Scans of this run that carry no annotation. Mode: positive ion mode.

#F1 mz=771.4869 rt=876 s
ProductMz: 86.097; 125.000; 184.073; 185.077; 771.488
Abundance: 8; 4; 100; 13; 22

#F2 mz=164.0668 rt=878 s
ProductMz: 82.014; 100.025; 113.964; 118.035; 123.041; 123.067; 131.975; 136.062; 140.972; 141.051; 146.063
Abundance: 51; 100; 11; 22; 17; 2; 4; 3; 7; 5; 20

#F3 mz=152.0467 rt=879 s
ProductMz: 69.994; 79.000; 88.005; 91.009; 97.010; 100.014; 111.021; 115.964; 116.972; 133.975; 138.980
Abundance: 5; 28; 100; 4; 13; 9; 70; 15; 3; 10; 10

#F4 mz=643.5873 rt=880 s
ProductMz: 67.916; 109.036; 121.014; 137.009; 153.004; 155.019; 162.039; 171.014; 178.036; 194.030; 250.969; 348.987; 372.799; 389.291; 391.306; 414.322; 489.412; 625.577; 643.588
Abundance: 2; 2; 5; 16; 41; 23; 2; 100; 3; 11; 2; 2; 2; 4; 34; 6; 3; 3; 42

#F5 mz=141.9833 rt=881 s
ProductMz: 59.931; 79.871; 84.081; 86.005; 100.087; 100.957; 112.088; 118.968; 125.108; 128.963; 141.984
Abundance: 9; 3; 4; 2; 5; 14; 4; 100; 5; 4; 20

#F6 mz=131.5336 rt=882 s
ProductMz: 79.000; 88.005; 97.010; 111.021; 115.964
Abundance: 39; 100; 8; 7; 18

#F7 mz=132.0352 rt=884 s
ProductMz: 60.986; 77.927; 79.000; 79.997; 88.005; 89.003; 91.009; 97.010; 98.008; 100.014; 111.021; 112.019; 115.965; 116.972; 117.960
Abundance: 2; 2; 20; 16; 100; 57; 4; 10; 8; 4; 8; 3; 19; 6; 7

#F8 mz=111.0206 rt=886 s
ProductMz: 67.967; 70.066; 77.999; 79.000; 88.005; 97.010; 104.040
Abundance: 3; 10; 3; 36; 100; 12; 3

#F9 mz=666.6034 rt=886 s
ProductMz: 121.014; 137.009; 153.003; 155.019; 171.014; 178.035; 194.030; 389.290; 391.306; 407.301; 414.322; 625.576; 643.588
Abundance: 4; 19; 44; 23; 100; 3; 8; 4; 28; 3; 4; 2; 26

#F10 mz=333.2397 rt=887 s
ProductMz: 54.941; 60.920; 70.095; 84.085; 170.801; 217.892; 217.904; 228.918; 268.851; 268.871; 286.858; 291.866; 297.322; 298.683; 308.787; 309.876; 333.240
Abundance: 4; 4; 4; 4; 6; 6; 5; 5; 5; 6; 5; 17; 4; 4; 4; 5; 100

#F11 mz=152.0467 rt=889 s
ProductMz: 69.994; 79.000; 88.005; 91.009; 97.010; 100.014; 111.021; 115.964; 116.972; 133.975; 138.980
Abundance: 4; 20; 100; 3; 13; 8; 68; 14; 3; 9; 10

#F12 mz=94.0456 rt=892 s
ProductMz: 53.019; 62.025; 71.030; 80.035; 82.014; 94.046
Abundance: 4; 55; 100; 3; 4; 3

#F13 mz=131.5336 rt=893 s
ProductMz: 54.925; 55.055; 58.888; 79.000; 88.005; 93.041; 97.010; 111.021; 115.964; 116.972; 126.841
Abundance: 2; 2; 2; 35; 100; 2; 9; 5; 19; 4; 2

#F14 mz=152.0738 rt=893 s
ProductMz: 69.994; 79.000; 88.005; 91.009; 96.996; 97.010; 100.014; 111.021; 115.964; 116.972; 133.975; 138.980; 152.074
Abundance: 4; 22; 100; 4; 3; 12; 9; 67; 14; 3; 9; 9; 6

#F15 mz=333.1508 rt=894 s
ProductMz: 72.938; 90.948; 128.964; 165.971; 183.010; 201.036; 215.052; 223.042; 227.052; 229.068; 237.057; 241.053; 243.068; 255.068; 264.081; 265.089; 275.072; 277.088; 278.097; 279.084; 279.103; 281.099; 283.115; 289.089; 327.104; 329.120; 331.135; 333.151
Abundance: 1; 1; 1; 1; 1; 1; 1; 2; 2; 1; 3; 3; 1; 1; 1; 1; 2; 1; 2; 1; 1; 4; 2; 1; 1; 7; 14; 100

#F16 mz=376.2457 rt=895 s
ProductMz: 151.005; 157.016; 165.021; 169.016; 170.995; 174.990; 179.036; 185.011; 189.006; 191.036; 197.011; 197.047; 199.027; 203.021; 209.011; 211.027; 223.027; 225.042; 227.058; 239.058; 243.053; 266.069; 279.089; 281.105; 333.135; 335.152; 358.234; 376.246
Abundance: 1; 2; 1; 1; 3; 4; 1; 3; 8; 1; 1; 1; 2; 3; 1; 1; 2; 11; 3; 1; 2; 1; 6; 1; 2; 13; 2; 100

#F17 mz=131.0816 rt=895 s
ProductMz: 61.949; 62.898; 79.000; 88.005; 97.010; 111.021; 114.953; 115.964; 116.972
Abundance: 2; 2; 22; 100; 7; 9; 2; 16; 4

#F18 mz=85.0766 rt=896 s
ProductMz: 50.972; 57.955; 58.066; 68.050; 85.077
Abundance: 3; 3; 9; 22; 100

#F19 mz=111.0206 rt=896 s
ProductMz: 58.965; 69.994; 70.066; 77.999; 78.997; 79.000; 88.005; 97.010
Abundance: 3; 4; 24; 6; 4; 27; 100; 8

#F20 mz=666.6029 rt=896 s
ProductMz: 121.014; 137.009; 153.004; 155.019; 162.040; 171.014; 178.035; 194.030; 389.290; 391.306; 407.301; 414.322; 625.576; 643.588
Abundance: 7; 32; 72; 24; 3; 100; 4; 6; 5; 38; 3; 4; 3; 33

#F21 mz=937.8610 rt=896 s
ProductMz: 164.986; 179.001; 180.980; 192.980; 194.996; 196.975; 197.012; 198.991; 210.991; 212.970; 213.007; 214.986; 220.028; 222.007; 223.027; 229.002; 230.981; 232.997; 236.023; 238.002; 247.012; 248.991; 252.017; 435.278; 449.293; 451.271; 937.862
Abundance: 2; 5; 6; 2; 14; 10; 23; 15; 15; 2; 35; 45; 2; 2; 3; 91; 6; 6; 4; 4; 9; 2; 5; 7; 5; 2; 100

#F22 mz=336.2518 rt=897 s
ProductMz: 155.000; 157.016; 169.016; 170.995; 171.999; 174.990; 175.994; 183.032; 185.011; 186.015; 189.006; 190.009; 199.026; 203.021; 204.025; 212.021; 224.030; 225.042; 226.046; 228.061; 243.053; 244.056; 267.072; 279.089; 280.092; 294.204; 334.139; 336.251
Abundance: 9; 20; 17; 32; 15; 36; 12; 10; 30; 17; 75; 30; 10; 22; 17; 11; 12; 48; 56; 11; 10; 12; 10; 10; 48; 18; 10; 100

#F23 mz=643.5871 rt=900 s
ProductMz: 121.014; 137.008; 153.004; 155.019; 162.040; 171.014; 178.035; 194.030; 389.290; 391.306; 407.300; 414.321; 575.231; 625.579; 643.587
Abundance: 5; 21; 43; 18; 2; 100; 4; 7; 3; 31; 2; 5; 3; 3; 34

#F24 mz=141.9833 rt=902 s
ProductMz: 59.061; 59.931; 83.061; 84.081; 86.107; 99.056; 100.088; 100.957; 111.092; 112.080; 112.087; 118.968; 125.108; 141.984
Abundance: 5; 14; 3; 4; 2; 3; 4; 8; 4; 2; 5; 100; 5; 22

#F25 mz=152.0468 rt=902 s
ProductMz: 69.994; 79.000; 88.005; 91.009; 97.010; 100.014; 111.021; 115.964; 116.972; 133.975; 138.980; 139.988
Abundance: 3; 24; 100; 4; 13; 8; 75; 15; 3; 9; 9; 2

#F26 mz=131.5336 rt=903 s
ProductMz: 69.994; 79.000; 81.918; 86.034; 88.005; 97.010; 100.014; 111.021; 115.964; 116.972
Abundance: 3; 31; 2; 2; 100; 10; 3; 6; 18; 5

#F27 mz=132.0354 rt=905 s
ProductMz: 72.063; 79.000; 79.997; 82.053; 83.048; 88.005; 89.003; 91.009; 95.123; 97.010; 98.008; 100.011; 100.014; 109.015; 111.021; 112.018; 115.964; 116.972; 117.960; 118.967
Abundance: 2; 29; 13; 4; 5; 100; 77; 2; 2; 11; 10; 4; 9; 2; 13; 9; 21; 12; 11; 3

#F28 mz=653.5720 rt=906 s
ProductMz: 83.086; 137.008; 151.024; 153.004; 155.019; 167.019; 169.035; 171.014; 178.088; 185.030; 238.284; 328.951; 356.664; 357.901; 374.004; 390.744; 460.268; 465.066; 496.886; 593.237; 653.572
Abundance: 2; 2; 4; 7; 4; 19; 12; 14; 1; 36; 2; 2; 2; 2; 2; 2; 2; 2; 2; 2; 100

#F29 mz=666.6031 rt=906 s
ProductMz: 121.014; 137.009; 153.003; 155.019; 162.040; 171.014; 178.035; 194.030; 389.290; 391.306; 407.301; 414.322; 625.576; 643.587
Abundance: 5; 21; 48; 25; 2; 100; 4; 8; 4; 33; 2; 4; 3; 26

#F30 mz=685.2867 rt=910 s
ProductMz: 95.126; 97.120; 130.165; 137.008; 153.004; 171.014; 172.013; 177.208; 180.858; 184.074; 218.800; 219.042; 220.206; 226.146; 234.222; 248.237; 314.900; 328.796; 376.060; 489.909; 542.530; 579.223; 593.241; 594.244; 603.226; 621.232; 644.591; 653.260
Abundance: 4; 5; 5; 8; 18; 33; 7; 4; 5; 8; 6; 5; 29; 6; 31; 21; 5; 5; 5; 5; 39; 8; 8; 11; 6; 26; 11; 100

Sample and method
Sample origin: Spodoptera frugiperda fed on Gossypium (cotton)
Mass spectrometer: Q Exactive
Preparation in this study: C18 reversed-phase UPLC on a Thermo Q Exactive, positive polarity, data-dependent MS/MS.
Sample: material: larval midgut content; method: C18 reversed phase UPLC, positive mode, Q Exactive
Dataset: Massive Cotton pos gutcontent faeces
MassIVE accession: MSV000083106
